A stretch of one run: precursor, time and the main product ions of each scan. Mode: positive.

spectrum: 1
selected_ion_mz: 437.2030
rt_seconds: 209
mz_array: [121.0352,135.1203,136.0802,147.0855,157.1094,174.1303,199.1472,201.1169,210.0174,226.8997,229.1659,229.9155,232.1940,235.1348,257.1302,299.0820,309.0047,331.8273,332.0807,367.3239,376.0967,437.2001]
intensity_array: [4.9,8.0,5.4,4.9,5.2,5.6,6.2,5.2,6.2,7.3,5.8,8.4,10.1,6.2,6.7,5.2,6.0,4.9,9.9,6.2,11.2,100.0]

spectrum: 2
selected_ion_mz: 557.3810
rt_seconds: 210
mz_array: [155.0781,171.0625,193.1078,215.0893,223.9961,227.0709,259.1148,282.7444,303.1510,304.1519,305.1500,324.0605,347.1761,347.3891,348.1819,349.1677,412.2816,456.2042,458.0081,460.6975,469.7443,557.3768]
intensity_array: [12.6,8.0,8.9,4.0,5.0,4.0,10.5,4.0,70.4,6.9,4.6,9.3,100.0,6.1,24.7,4.0,5.7,11.5,9.7,5.0,10.0,44.7]

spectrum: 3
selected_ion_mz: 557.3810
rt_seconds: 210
mz_array: [85.9606,149.0669,197.1403,200.0594,259.1317,291.1389,303.1466,304.1522,305.1597,347.1759,348.1734,349.1971,357.2547,365.2622,366.1552,424.0108,425.9917,485.7956,485.9892,498.3647,520.2180]
intensity_array: [5.8,8.3,3.6,3.5,4.4,3.6,74.0,14.0,3.5,100.0,18.8,14.9,4.6,3.5,3.5,7.2,3.9,3.9,3.6,3.9,4.6]

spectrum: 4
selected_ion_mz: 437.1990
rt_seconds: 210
mz_array: [117.0707,149.0527,155.0351,157.0937,157.1043,177.0900,209.2041,266.1342,277.1765,303.1150,303.1356,310.1381,323.9290,330.1441,332.7541,349.0486,350.2225,357.1462,359.1236,362.2092,391.3142,437.2026]
intensity_array: [7.4,6.0,5.6,10.5,5.4,13.2,6.5,5.6,7.4,5.4,6.5,6.0,7.6,5.8,5.6,6.9,5.4,6.9,8.9,5.4,8.9,100.0]

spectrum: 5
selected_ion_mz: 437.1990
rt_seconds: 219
mz_array: [118.0634,132.0837,140.1148,174.1342,175.1340,178.1156,180.0997,181.1066,182.1403,213.0863,258.1532,263.9640,276.1996,283.1376,298.2729,303.1279,308.1908,322.9638,325.8421,336.8729,399.2009,437.1994]
intensity_array: [6.8,5.4,5.6,7.0,5.4,13.8,6.6,7.7,8.8,6.3,6.6,9.7,5.6,6.1,5.6,15.1,5.9,6.8,5.9,6.8,7.7,100.0]

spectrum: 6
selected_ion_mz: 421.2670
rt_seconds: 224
mz_array: [82.0752,95.0862,122.9742,145.1085,195.1239,195.1584,200.1239,216.1799,230.2370,277.1380,310.1003,334.0023,336.3383,347.2452,360.0771,361.9129,371.0447,371.2369,388.0474,388.0670,388.0851,421.2641]
intensity_array: [3.5,3.9,4.6,3.5,4.5,9.8,3.6,3.5,4.5,6.7,5.5,5.6,3.5,7.3,3.6,3.5,3.8,8.1,3.5,4.6,5.5,100.0]

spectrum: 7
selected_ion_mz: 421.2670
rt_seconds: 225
mz_array: [91.0599,192.1436,193.0608,194.1469,210.9557,215.1369,221.0026,229.9274,235.1376,235.1496,252.9921,263.9732,272.8160,292.9960,304.0039,305.9813,310.0943,318.1827,321.0628,347.8228,407.1913,421.2675]
intensity_array: [3.3,3.5,5.6,2.8,9.0,3.3,6.7,3.7,3.3,6.8,5.8,2.8,3.9,4.4,3.9,11.5,5.3,3.2,2.9,4.3,3.9,100.0]

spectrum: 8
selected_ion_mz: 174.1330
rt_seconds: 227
mz_array: [77.0368,89.0282,91.0591,103.0590,105.0742,106.0669,115.0606,116.0548,117.0600,118.0693,127.0602,128.0582,130.0699,131.0783,132.0835,132.0941,143.0742,144.0848,145.0809,145.0936,158.0984,159.1066]
intensity_array: [18.5,5.2,25.4,8.5,9.7,13.1,19.1,6.0,31.3,16.3,20.8,12.1,32.9,6.0,15.9,7.5,23.2,100.0,9.6,16.4,54.5,10.4]

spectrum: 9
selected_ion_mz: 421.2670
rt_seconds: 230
mz_array: [81.0749,97.0714,121.0693,133.0722,135.1225,159.1045,165.1291,182.1068,215.1696,262.0662,280.0445,292.9972,307.2491,329.1958,357.0774,371.0454,380.2245,404.2455,407.2184,421.2625]
intensity_array: [5.3,6.8,4.5,5.1,4.5,6.1,10.0,4.5,5.5,4.5,5.9,4.9,5.1,4.5,4.5,6.8,4.9,7.4,5.1,100.0]

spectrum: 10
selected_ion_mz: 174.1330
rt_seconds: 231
mz_array: [91.0569,93.0780,101.0446,103.0615,106.0707,115.0564,117.0597,118.0680,128.0541,130.0679,130.1000,131.0711,134.0706,141.0731,142.0862,143.0799,144.0857,145.0926,147.0938,158.0916,158.1012,159.1072]
intensity_array: [16.5,4.2,4.9,6.1,13.8,16.0,46.5,12.3,20.3,49.5,4.2,7.4,6.4,8.3,11.3,7.6,100.0,7.1,5.2,6.8,25.4,23.1]

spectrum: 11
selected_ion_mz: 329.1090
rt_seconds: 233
mz_array: [108.0229,132.0604,133.0713,135.0505,136.0188,139.0081,185.0102,203.0867,209.8773,210.8805,211.8788,227.8895,228.8918,229.8961,239.0733,240.0871,241.0760,268.0784,269.0835,296.0789,297.0812,313.0675]
intensity_array: [22.7,9.5,8.8,16.3,17.1,6.8,6.7,5.5,100.0,42.0,19.1,40.9,10.2,10.2,7.7,5.4,19.2,78.7,11.2,17.6,5.9,14.9]

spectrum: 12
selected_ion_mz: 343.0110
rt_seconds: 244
mz_array: [70.0675,88.0294,116.0585,117.0659,134.0048,147.9273,148.0344,152.0126,153.8768,169.0113,177.9802,179.9726,209.9552,210.9633,212.9516,222.2041,227.9593,230.9665,242.9103,256.8450,257.1013,258.9051]
intensity_array: [10.5,12.1,100.0,23.8,34.8,15.6,26.6,21.5,12.9,13.7,66.4,19.1,15.2,69.1,29.3,10.9,18.8,10.9,12.9,11.7,10.9,40.6]

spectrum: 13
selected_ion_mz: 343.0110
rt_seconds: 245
mz_array: [59.9940,72.0475,72.0964,88.0255,100.0787,101.0845,116.0562,117.0590,131.0772,134.0042,134.0180,136.0032,144.0869,147.1237,148.0289,152.0211,177.9769,210.9614,212.9517,227.8891,228.9682,258.9013]
intensity_array: [9.0,38.2,6.7,93.9,56.0,5.6,100.0,14.2,4.8,7.9,6.4,9.1,4.8,4.4,30.0,5.3,9.7,13.6,6.3,5.8,5.7,6.6]

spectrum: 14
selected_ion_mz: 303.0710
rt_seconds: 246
mz_array: [59.9945,71.0728,88.0244,90.0131,91.0646,106.0720,116.0577,117.0560,142.0704,142.0833,145.1105,150.9187,155.0879,157.0983,159.0856,191.8648,200.9335,209.8861,227.8896,241.2220,242.0896,256.2750]
intensity_array: [15.9,5.7,100.0,7.2,5.2,5.7,16.4,6.5,4.9,5.0,5.5,5.5,5.7,4.8,5.0,5.0,5.7,12.9,5.0,5.0,5.0,10.3]

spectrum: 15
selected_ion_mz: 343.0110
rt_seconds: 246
mz_array: [72.0469,88.0241,89.0284,90.0216,100.0796,112.8655,116.0560,117.0628,118.0548,134.0076,148.0256,177.0090,209.8605,210.9541,212.9563,217.8084,218.9164,230.9696,240.8929,241.2531,258.9050,290.1030]
intensity_array: [12.1,63.4,4.0,5.8,24.0,3.1,100.0,4.2,4.3,2.4,31.3,3.2,2.8,9.7,7.2,4.3,2.8,3.9,3.5,3.3,4.7,4.6]

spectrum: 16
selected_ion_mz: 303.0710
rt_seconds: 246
mz_array: [59.9934,75.0389,81.0774,88.0241,89.0264,94.0714,103.0609,116.0567,127.0565,130.0724,132.9666,135.0904,136.1322,141.9919,149.0717,202.9284,209.8836,221.8728,246.1887,246.7453,256.2133,275.1543]
intensity_array: [20.3,5.0,3.6,100.0,7.6,7.6,5.2,22.7,8.1,6.6,3.5,3.5,9.5,5.0,4.2,3.7,3.7,3.9,3.6,4.9,4.2,4.0]

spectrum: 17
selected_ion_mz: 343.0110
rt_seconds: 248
mz_array: [59.9937,72.0479,82.0778,88.0249,100.0784,116.0578,119.9975,124.9411,131.0873,134.0054,135.9780,148.0305,174.1351,177.9840,179.9763,191.1053,205.0805,210.9541,240.2329,258.8960,260.9124,276.9112]
intensity_array: [7.8,24.9,4.7,100.0,34.9,98.4,4.4,5.5,17.1,14.1,5.9,10.6,4.7,5.1,6.9,4.1,4.5,14.7,7.2,7.1,4.1,10.0]

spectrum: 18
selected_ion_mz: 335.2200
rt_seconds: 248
mz_array: [89.0433,94.0710,106.0695,107.0530,118.0684,119.0770,132.0853,134.0871,134.1034,135.0845,136.0904,162.0971,258.8943,261.1089,276.9015,277.1344,290.1385,291.1563,303.1550,305.1704,306.1810,335.2152]
intensity_array: [9.3,13.4,29.3,9.3,9.4,23.8,9.5,8.2,57.0,69.4,12.6,100.0,24.2,13.4,18.8,12.5,27.7,12.4,20.1,29.3,9.3,39.8]

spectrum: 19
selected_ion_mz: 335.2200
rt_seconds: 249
mz_array: [94.0697,95.0523,106.0676,107.0549,117.0728,122.0301,132.0828,134.0627,134.0988,135.0834,136.0867,144.0843,158.0993,159.1047,162.0960,184.1141,258.9057,276.9047,290.1447,305.1632,319.1899,335.2150]
intensity_array: [18.5,16.9,100.0,14.7,12.1,13.1,17.3,12.6,38.2,99.8,12.6,12.1,18.5,20.2,99.8,12.1,18.5,47.0,24.0,40.6,38.0,12.6]

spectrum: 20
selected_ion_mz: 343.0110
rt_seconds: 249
mz_array: [72.0467,77.0402,88.0275,93.0754,100.0759,116.0536,118.0756,132.0553,152.0206,158.1021,168.0033,171.0833,174.1344,175.0315,194.9100,240.2346,258.8997,259.9068,268.0170,276.9093,282.0911,335.2004]
intensity_array: [22.0,53.6,58.3,32.3,37.0,100.0,19.7,23.6,26.8,23.6,20.5,23.6,42.5,31.5,29.1,26.0,53.6,22.0,22.0,24.4,19.7,22.0]

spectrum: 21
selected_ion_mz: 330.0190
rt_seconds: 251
mz_array: [59.9935,88.0028,88.0253,89.0278,90.0190,116.0563,118.0527,120.0900,133.9981,149.0286,153.9406,158.0901,166.9969,199.9126,201.9301,209.8814,210.9583,211.8762,211.8914,212.9567,228.8726,229.8954]
intensity_array: [14.7,4.1,100.0,8.9,10.1,63.6,7.5,10.8,4.4,7.9,3.3,9.9,3.6,7.5,6.0,8.2,6.8,8.3,4.0,8.4,6.0,7.7]

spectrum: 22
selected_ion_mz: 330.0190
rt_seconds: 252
mz_array: [59.9942,77.0442,88.0249,89.0272,90.0205,103.0603,116.0559,119.0711,123.9078,124.9316,179.9672,200.9340,210.8772,211.8640,211.8768,211.8818,227.8870,228.8923,229.8860,263.8978,304.2066,307.3354]
intensity_array: [9.2,9.0,100.0,8.9,6.4,7.4,49.2,3.7,4.8,3.9,3.1,3.5,12.4,5.7,4.0,3.4,6.9,5.6,6.6,3.4,3.7,5.2]

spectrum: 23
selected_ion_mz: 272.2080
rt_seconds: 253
mz_array: [130.0725,131.0802,132.0836,141.0716,143.0768,144.0851,145.0908,158.0999,159.1047,170.0996,172.1179,174.1327,184.1170,185.1216,186.1292,198.1302,199.1396,200.1477,214.1654,215.1751,242.1617,272.2087]
intensity_array: [16.4,7.8,24.2,7.9,18.8,28.9,14.2,64.5,12.6,11.3,12.7,33.0,92.2,44.4,11.7,100.0,88.8,70.4,56.2,37.1,11.3,10.4]

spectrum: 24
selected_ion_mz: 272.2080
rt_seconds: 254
mz_array: [91.0557,130.0741,131.0781,132.0865,141.0674,144.0860,157.0936,158.1012,159.1098,170.1012,171.1082,172.1176,174.1316,184.1166,185.1222,198.1332,199.1412,200.1460,214.1632,215.1759,256.1783,272.2055]
intensity_array: [10.8,9.2,13.4,14.7,10.3,25.7,21.2,40.6,10.0,13.3,9.7,18.8,19.0,46.5,20.9,100.0,53.9,73.9,76.3,25.9,11.5,13.9]

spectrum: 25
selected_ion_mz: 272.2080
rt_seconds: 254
mz_array: [132.0835,141.0734,142.0833,143.0782,144.0841,157.0970,158.1033,159.1043,170.1008,171.1086,172.1164,174.1327,184.1160,185.1226,186.1306,197.1372,198.1328,199.1411,200.1474,214.1630,215.1698,272.2049]
intensity_array: [13.0,8.1,8.3,14.8,31.2,17.9,31.6,8.5,14.1,9.1,15.1,31.7,88.6,24.9,16.2,7.8,100.0,85.4,82.5,78.1,39.2,17.3]

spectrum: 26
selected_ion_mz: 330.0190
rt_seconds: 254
mz_array: [59.9956,88.0250,90.0207,99.0832,109.1018,116.0468,116.0573,116.1571,117.0760,148.0269,150.0172,179.9682,183.9215,188.1165,210.8791,211.8650,211.8821,212.9553,228.8962,229.8900,229.9540,246.9081]
intensity_array: [3.9,100.0,12.1,4.0,3.1,5.5,21.5,3.3,5.0,4.5,3.9,3.1,5.3,4.7,8.6,4.7,5.2,7.6,25.4,10.1,5.7,5.3]

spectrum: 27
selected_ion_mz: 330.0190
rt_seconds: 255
mz_array: [59.9924,72.0775,87.0451,88.0265,89.0276,90.0206,91.0594,105.0300,116.0562,117.0558,118.0496,119.0612,119.9732,148.0267,165.0802,179.9648,209.8714,210.8718,211.8754,228.8874,229.8833,230.8944]
intensity_array: [7.8,3.4,3.2,100.0,11.7,11.3,4.0,3.1,49.2,6.6,4.6,2.9,2.7,4.7,6.5,3.1,5.4,7.2,11.9,5.4,6.2,2.6]

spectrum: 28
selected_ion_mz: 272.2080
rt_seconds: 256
mz_array: [117.0604,118.0661,131.0758,142.0836,143.0729,144.0858,145.0919,157.0918,158.1012,170.1030,171.1076,172.1168,173.1198,174.1342,184.1156,185.1241,198.1336,199.1397,200.1487,201.1536,214.1660,215.1732]
intensity_array: [6.5,10.6,18.5,13.7,11.8,15.2,16.0,9.3,44.8,13.8,13.8,31.8,6.6,10.8,49.6,20.2,100.0,97.9,82.9,9.3,77.2,45.6]

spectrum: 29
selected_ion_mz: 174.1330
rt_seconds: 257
mz_array: [70.0667,77.0416,91.0574,93.0565,103.0532,115.0573,116.0628,117.0603,117.0766,118.0674,126.0507,127.0572,128.0556,128.0655,130.0682,132.0836,143.0776,144.0821,145.0904,158.1014,160.1049,160.1239]
intensity_array: [4.5,12.2,57.7,4.8,4.0,30.4,6.9,40.8,15.3,14.3,4.0,5.0,7.1,19.9,32.1,6.5,24.2,100.0,25.4,33.7,16.7,5.3]

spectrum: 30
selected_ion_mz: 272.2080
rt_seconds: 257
mz_array: [132.0851,141.0722,144.0831,156.0856,157.0930,158.1003,159.0947,159.1039,170.1019,171.1055,172.1120,173.1225,174.1186,174.1340,184.1174,185.1240,186.1316,198.1327,199.1398,200.1466,214.1600,215.1710]
intensity_array: [16.2,9.0,17.9,10.5,18.6,28.7,18.4,13.2,22.8,13.4,11.8,11.7,9.6,27.3,82.3,31.2,9.5,100.0,85.9,77.5,47.4,36.2]

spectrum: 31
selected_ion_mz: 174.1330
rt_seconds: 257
mz_array: [77.0389,78.0042,89.0423,91.0577,106.0669,115.0565,117.0616,118.0718,121.0886,126.0485,127.0551,128.0662,130.0683,131.0710,132.0873,143.0776,144.0849,145.0925,158.0996,159.1108,172.1176,174.1307]
intensity_array: [3.6,3.5,3.1,34.4,10.4,25.9,31.3,12.5,3.1,3.2,12.2,12.8,46.7,3.2,26.3,23.9,100.0,23.0,44.0,16.3,3.1,4.4]

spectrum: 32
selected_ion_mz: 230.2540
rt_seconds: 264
mz_array: [65.0399,77.0436,78.0429,95.0518,96.0565,105.0355,106.0364,108.0241,108.0724,109.0261,119.0913,120.0279,122.0427,123.0515,136.0172,139.0529,142.0677,151.0422,152.0431,152.1869,153.0493,177.0732]
intensity_array: [3.3,17.0,8.8,33.6,3.3,22.0,7.8,13.9,1.4,3.1,2.9,1.7,1.8,1.5,4.8,5.3,1.5,100.0,16.5,1.5,3.7,2.3]

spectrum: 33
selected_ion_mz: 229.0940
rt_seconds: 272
mz_array: [77.0408,78.0438,95.0515,105.0368,106.0379,108.0254,123.0509,131.0854,139.0568,140.0658,148.0919,151.0433,152.0448,153.0441,164.0676,168.0562,170.0918,170.1023,191.0544]
intensity_array: [21.0,5.6,25.4,22.8,5.4,16.4,2.6,1.5,1.7,2.4,1.1,100.0,8.3,1.2,1.3,2.6,1.2,1.2,1.0]

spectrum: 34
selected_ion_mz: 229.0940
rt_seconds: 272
mz_array: [77.0412,79.0570,93.0386,95.0522,105.0363,107.0645,108.0231,109.0253,115.0575,123.0477,128.0658,139.0595,140.0494,140.0620,148.9133,151.0435,151.0689,151.0834,152.0417,152.9971,153.0532,168.0702]
intensity_array: [31.9,1.8,1.3,28.1,29.1,1.3,5.6,5.4,2.3,4.5,1.8,7.2,1.4,1.8,1.3,100.0,1.4,2.5,5.2,2.3,3.1,3.9]

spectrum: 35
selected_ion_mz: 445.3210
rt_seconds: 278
mz_array: [80.0569,96.0904,106.0811,107.0548,170.1032,171.1203,174.1325,174.1437,175.1356,191.0852,195.1161,223.1715,249.8643,272.6986,317.1958,333.2348,347.8210,348.8153,365.8435,366.8407,430.3140,445.3219]
intensity_array: [2.5,5.5,3.1,2.9,3.7,5.6,6.1,2.7,5.4,2.7,3.1,2.5,4.0,2.9,10.3,2.7,26.9,6.6,5.4,3.0,3.0,100.0]

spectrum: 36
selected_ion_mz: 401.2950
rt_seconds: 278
mz_array: [69.0716,98.0145,106.0496,124.0809,125.0307,151.0788,173.0931,184.0785,199.1418,234.1235,290.2033,297.2989,317.2079,318.2122,319.9992,331.2220,334.9473,349.2710,353.3954,369.2273,387.2938,388.6671]
intensity_array: [49.1,41.8,43.6,45.5,56.4,43.6,43.6,69.1,56.4,49.1,47.3,54.6,74.6,65.5,100.0,45.5,47.3,45.5,100.0,43.6,87.3,52.7]

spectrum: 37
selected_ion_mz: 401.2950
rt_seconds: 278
mz_array: [53.9512,79.0557,103.0584,110.0089,143.0766,159.0900,174.1428,213.0963,279.1709,281.9535,287.2636,303.1983,308.3316,309.2269,317.2094,318.2098,333.2352,333.2550,347.2565,383.4267,387.2985,401.2978]
intensity_array: [3.3,6.6,4.3,4.0,3.6,4.0,4.3,3.6,3.7,4.7,3.4,6.1,5.0,3.4,3.7,10.6,10.5,3.9,4.3,6.4,10.1,100.0]

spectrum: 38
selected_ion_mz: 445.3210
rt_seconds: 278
mz_array: [103.0530,135.1191,136.0596,165.0957,169.1072,175.1420,179.1331,194.1383,198.1414,202.0483,232.1230,251.1206,264.1270,265.1109,280.7019,308.0323,336.8897,347.8186,348.8199,357.2388,435.2090,445.3248]
intensity_array: [6.8,3.3,2.5,2.7,4.8,2.6,7.8,2.5,5.1,2.7,2.9,3.8,2.8,4.8,2.6,3.3,2.6,10.4,10.1,2.6,2.7,100.0]

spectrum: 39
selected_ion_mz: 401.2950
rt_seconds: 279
mz_array: [73.0319,93.0686,95.0883,106.0543,107.0518,116.0573,117.0735,121.1058,131.0856,133.0917,134.1013,135.1225,151.0843,173.1415,212.0463,215.8356,222.1319,229.9440,318.2178,319.2267,336.9016,401.2950]
intensity_array: [4.1,4.1,5.1,5.1,4.7,4.1,4.3,6.9,4.3,6.4,12.2,4.1,4.3,4.5,4.7,6.4,4.7,5.1,4.9,8.8,6.2,100.0]

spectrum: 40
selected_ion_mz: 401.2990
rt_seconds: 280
mz_array: [67.0553,97.1044,106.0571,109.0637,116.0581,152.9173,172.0992,217.7640,246.1050,286.1432,318.2118,319.8636,323.1873,323.2319,333.2328,334.2478,352.3950,360.8923,369.2169,383.4157,401.2982]
intensity_array: [4.8,4.6,4.2,6.5,4.8,4.2,4.8,4.6,4.4,5.5,10.5,5.3,7.6,5.0,12.4,9.0,4.2,4.4,5.2,5.7,100.0]

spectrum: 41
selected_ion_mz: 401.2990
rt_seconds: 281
mz_array: [87.0406,97.0997,106.0543,106.0613,109.1039,122.0962,159.9732,162.0984,173.1331,184.1179,195.1130,218.1247,220.9828,233.0848,235.2276,244.9356,286.1322,297.3002,329.2181,347.8314,354.3966,401.2932]
intensity_array: [3.4,3.3,10.2,2.6,3.3,2.9,2.7,6.6,2.8,3.3,3.1,3.8,3.1,2.8,2.6,2.6,2.7,2.7,3.0,2.7,3.4,100.0]

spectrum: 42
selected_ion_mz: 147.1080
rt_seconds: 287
mz_array: [64.9310,88.0368,89.0406,91.0449,93.0620,103.9560,104.0555,105.9557,108.0505,111.0633,117.0599,123.9698,129.0617,130.0672,133.0845,144.0715,144.0896,145.0913]
intensity_array: [100.0,6.2,4.1,4.3,10.2,4.5,4.1,27.3,4.1,7.3,12.2,4.3,4.5,14.1,5.5,4.3,4.1,6.2]

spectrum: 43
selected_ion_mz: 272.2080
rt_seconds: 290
mz_array: [91.0545,117.0736,131.0781,132.0861,143.0749,144.0841,150.0654,157.0920,158.0989,170.1006,172.1120,173.1183,174.1307,184.1180,185.1189,187.1375,198.1288,199.1417,200.1464,201.1473,214.1637,215.1835]
intensity_array: [17.4,10.5,12.8,12.7,15.1,23.8,12.2,33.4,90.2,15.7,14.4,15.0,32.3,52.1,42.3,15.7,100.0,49.6,99.1,20.3,72.3,15.2]

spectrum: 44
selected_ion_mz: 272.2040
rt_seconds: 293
mz_array: [130.0690,131.0769,132.0831,144.0839,146.1042,157.0944,158.1024,170.1011,171.1045,172.1151,174.1367,184.1159,185.1259,186.1308,198.1332,199.1418,200.1469,201.1497,214.1646,215.1692,260.1322,272.2040]
intensity_array: [21.1,11.8,30.7,12.0,8.5,33.0,59.9,42.2,17.2,19.3,19.5,44.8,49.2,20.2,74.8,53.2,68.3,16.8,100.0,35.2,13.1,9.9]

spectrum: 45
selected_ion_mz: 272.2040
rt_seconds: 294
mz_array: [79.0579,115.0567,133.0887,143.0793,144.0720,144.0882,157.0904,158.1002,159.0952,170.1012,173.1244,174.1280,184.1169,185.1195,186.0881,198.1326,199.1426,200.1459,214.1644,215.1709,216.1760,256.1786]
intensity_array: [11.3,14.7,11.1,16.9,13.8,10.2,22.2,68.6,10.2,46.2,16.7,21.2,57.7,36.4,15.0,72.9,55.2,75.7,100.0,66.7,17.7,29.7]

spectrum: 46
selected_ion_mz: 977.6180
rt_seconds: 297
mz_array: [243.1299,267.1898,698.1400,699.3604,865.4824,906.5619,977.6169]
intensity_array: [0.5,0.6,0.6,0.5,0.6,0.7,100.0]

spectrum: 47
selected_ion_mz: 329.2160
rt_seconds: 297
mz_array: [108.0612,116.0537,117.0608,134.0302,135.0517,153.0712,156.0887,163.0454,179.9746,183.9349,208.0875,209.8801,210.8780,210.9439,211.8741,227.8887,228.8896,229.8877,266.0913,301.1729,302.1752,314.0020]
intensity_array: [19.5,16.1,18.6,9.9,10.2,26.0,37.9,22.9,15.8,19.8,12.1,100.0,91.5,22.6,26.6,20.3,22.0,46.9,18.6,29.4,15.8,11.6]

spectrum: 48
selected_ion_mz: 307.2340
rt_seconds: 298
mz_array: [77.0431,79.0571,81.0728,93.0758,95.0534,95.0883,97.0663,105.0676,106.0775,109.0682,110.0694,117.0746,121.1084,123.0815,133.1043,151.1077,207.8792,209.8779,210.8848,227.8914,245.9050,268.9147]
intensity_array: [4.3,9.6,10.2,7.0,3.8,8.0,9.1,7.8,4.0,92.1,8.5,3.1,3.2,6.0,5.3,3.1,7.6,100.0,7.3,26.5,4.6,4.4]

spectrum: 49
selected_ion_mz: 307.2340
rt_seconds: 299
mz_array: [77.0426,79.0630,81.0722,91.0585,93.0729,95.0510,95.0903,109.0684,110.0713,129.0743,130.0841,131.0876,135.0859,137.1002,192.8784,207.8910,209.8791,210.8837,227.8887,248.9144,250.9039,289.2242]
intensity_array: [8.5,4.2,15.5,11.0,11.8,10.8,9.8,95.4,13.2,3.9,4.9,4.8,4.4,4.4,9.5,4.2,100.0,12.2,31.2,3.6,13.1,4.5]

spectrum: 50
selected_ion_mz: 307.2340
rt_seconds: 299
mz_array: [81.0761,91.0574,95.0519,95.0885,96.0423,97.1081,105.0752,109.0683,109.0996,119.0822,121.0697,133.1069,135.0865,159.1156,163.1193,207.8827,209.8784,210.0490,210.8840,227.8891,228.8947,245.8999]
intensity_array: [3.3,13.0,7.1,7.4,3.9,8.7,5.0,81.3,3.1,2.6,9.6,2.5,3.9,4.4,3.8,3.1,100.0,2.8,16.5,21.5,12.3,2.5]

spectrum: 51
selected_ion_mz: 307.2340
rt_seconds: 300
mz_array: [67.0583,79.0566,81.0729,91.0584,93.0732,95.0523,98.9886,106.0799,109.0675,110.0701,121.0665,192.8750,207.8801,208.8740,209.8788,210.8762,210.8932,227.8891,228.8950,245.9003,250.8999,268.9245]
intensity_array: [2.1,3.2,3.6,5.5,2.9,3.5,2.8,2.0,31.8,3.3,3.4,2.2,6.1,3.3,100.0,5.8,2.8,17.4,2.6,3.0,4.6,2.7]

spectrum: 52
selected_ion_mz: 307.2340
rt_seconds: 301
mz_array: [82.0734,91.0611,94.0751,95.0544,95.0895,105.0748,109.0678,110.0712,130.0677,133.1076,145.0989,165.0839,165.1261,168.0055,207.8850,209.8795,210.8805,227.8883,230.0117,245.9019,250.8875,286.9281]
intensity_array: [1.8,4.7,3.2,11.1,4.2,4.8,36.9,2.7,3.6,4.0,2.7,2.0,8.8,2.0,11.4,100.0,18.0,40.6,1.7,2.7,3.6,1.8]

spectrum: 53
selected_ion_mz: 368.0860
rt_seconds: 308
mz_array: [88.0242,90.0212,91.0568,97.0330,100.0809,116.0558,117.0577,118.0507,128.0598,147.0681,149.9507,173.0434,174.1323,175.0448,201.0419,204.0284,219.0504,221.0458,243.9546,269.8480,270.8609,287.8624]
intensity_array: [100.0,8.0,4.6,5.4,4.0,81.7,9.7,5.9,2.6,3.0,10.1,42.1,6.6,5.6,5.1,3.8,5.0,6.1,4.3,5.4,6.9,16.4]

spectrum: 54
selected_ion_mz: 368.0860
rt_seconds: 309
mz_array: [59.9921,88.0244,89.0316,90.0218,91.0570,93.0731,116.0559,117.0622,117.9739,141.0708,145.0116,149.9514,158.1030,159.0269,166.1393,173.0414,175.0407,179.9951,201.0437,203.0314,235.0596,325.3278]
intensity_array: [4.8,93.1,2.9,4.1,6.6,7.1,100.0,9.3,4.2,4.3,3.2,3.9,5.6,4.0,4.0,13.2,8.4,4.4,3.5,15.6,2.9,2.9]

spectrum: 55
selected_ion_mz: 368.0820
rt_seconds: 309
mz_array: [59.9939,88.0243,89.0303,95.0828,99.0861,109.1054,116.0561,117.0593,132.9907,149.9484,173.0435,174.0454,175.0361,201.0434,203.0406,204.0913,208.0055,219.0476,252.8423,269.8526,287.8643,288.8619]
intensity_array: [6.7,73.9,6.3,4.2,4.0,3.9,100.0,10.8,3.5,9.3,4.0,3.9,5.0,8.3,9.7,4.9,4.5,6.5,5.1,5.0,5.4,4.3]

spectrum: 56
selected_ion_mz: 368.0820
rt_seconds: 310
mz_array: [88.0251,91.0568,116.0578,117.0625,118.0624,121.9144,130.9927,139.0085,151.9377,173.0389,175.0391,179.9775,181.0889,185.1259,198.0099,201.0413,219.0550,221.0582,287.8484,287.8690,288.8582,305.8702]
intensity_array: [82.2,7.0,100.0,19.0,7.0,7.2,8.2,4.6,5.5,15.6,12.9,15.0,4.6,5.1,5.6,18.7,17.2,5.6,4.7,10.8,6.0,9.1]

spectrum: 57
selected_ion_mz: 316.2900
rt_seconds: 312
mz_array: [70.0697,71.0872,81.0705,85.1044,88.0792,89.0796,96.0938,105.0417,106.0895,107.0913,141.0695,162.0997,170.1004,171.1163,184.1222,226.8835,254.2521,255.2359,256.2399,274.1671,298.2820,299.2812]
intensity_array: [22.1,2.5,2.3,2.3,82.6,3.1,2.5,4.9,100.0,5.4,2.1,5.3,3.8,2.5,2.6,3.7,2.3,16.3,4.0,2.0,6.4,2.4]

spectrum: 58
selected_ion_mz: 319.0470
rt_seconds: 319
mz_array: [59.9922,88.0249,88.0807,89.0268,90.0161,90.9547,107.0947,116.0561,117.0581,127.0547,143.9559,147.9619,148.0220,157.0889,157.9522,171.0237,173.9897,176.0835,252.0969,258.8973,265.0155,280.9176]
intensity_array: [10.6,100.0,1.9,3.6,6.1,2.3,2.0,39.7,22.9,2.5,2.0,2.6,8.3,4.1,3.3,7.1,2.8,1.9,1.9,2.3,3.8,2.0]

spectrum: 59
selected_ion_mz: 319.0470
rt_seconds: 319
mz_array: [59.9932,80.0618,88.0250,89.0282,90.0187,91.0610,95.0853,102.9206,116.0558,117.0566,121.0709,127.0584,128.0686,129.0696,150.0290,157.1015,168.0819,170.1039,171.0242,198.1349,258.8958,276.9039]
intensity_array: [14.1,2.2,100.0,12.6,5.2,3.2,2.2,2.2,51.8,2.5,2.3,14.7,2.4,2.8,2.3,2.4,2.2,4.9,3.4,2.5,2.4,2.4]

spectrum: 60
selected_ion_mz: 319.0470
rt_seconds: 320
mz_array: [59.9948,61.9898,76.9564,88.0251,88.0574,89.0274,90.0179,109.1057,116.0554,118.0526,123.0819,127.0568,128.0632,145.9736,148.0333,163.9695,171.9853,203.9601,216.1082,230.1500,233.8921,276.8925]
intensity_array: [8.2,2.3,5.9,100.0,2.5,4.4,5.5,2.5,49.6,3.8,2.5,23.4,6.3,3.1,3.2,2.5,4.0,2.3,3.4,2.9,2.4,3.5]

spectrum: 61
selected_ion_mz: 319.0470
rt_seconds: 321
mz_array: [59.9950,76.9575,88.0243,89.0212,90.0191,103.0589,116.0579,117.0604,117.0734,126.0526,127.0557,128.0647,130.0830,135.0696,144.0900,145.0679,148.0318,155.0872,173.9975,233.8948,243.0559,287.1563]
intensity_array: [5.0,3.4,100.0,8.3,3.0,2.0,33.3,2.1,2.9,2.0,27.8,10.8,2.6,3.3,1.7,3.4,2.8,2.5,2.8,2.0,3.1,2.6]

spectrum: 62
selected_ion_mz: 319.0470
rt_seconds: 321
mz_array: [59.9927,60.9935,77.0456,78.0480,79.0055,88.0249,90.0223,116.0566,117.0730,118.0700,127.0588,128.0642,132.0745,145.0694,173.1217,173.9948,180.8769,225.1231,229.0277,254.1154,258.9127,276.9109]
intensity_array: [12.4,3.0,2.4,2.1,3.4,100.0,5.2,68.2,2.9,2.5,25.1,15.9,7.9,2.1,2.7,3.3,3.1,2.4,6.8,2.3,3.0,2.4]

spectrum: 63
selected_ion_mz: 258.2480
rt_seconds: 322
mz_array: [69.0738,71.0953,72.0470,77.0338,85.0991,85.1100,117.0734,124.9454,145.0780,149.9555,158.0867,174.0977,188.1103,189.1220,204.1490,212.2282,212.2458,225.0560,230.2552,231.2551,240.2355,241.2364]
intensity_array: [6.0,6.8,53.6,15.0,10.0,7.3,6.5,7.3,11.3,6.3,13.0,7.0,11.3,15.5,6.8,10.6,32.6,11.0,100.0,23.6,20.6,6.3]

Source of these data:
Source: Bacillus velezensis
MS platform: Xevo G2 Q-Tof
Preparation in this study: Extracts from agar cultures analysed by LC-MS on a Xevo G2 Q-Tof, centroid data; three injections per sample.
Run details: medium: PDA; treatment: monoculture (no co-culture partner)
Data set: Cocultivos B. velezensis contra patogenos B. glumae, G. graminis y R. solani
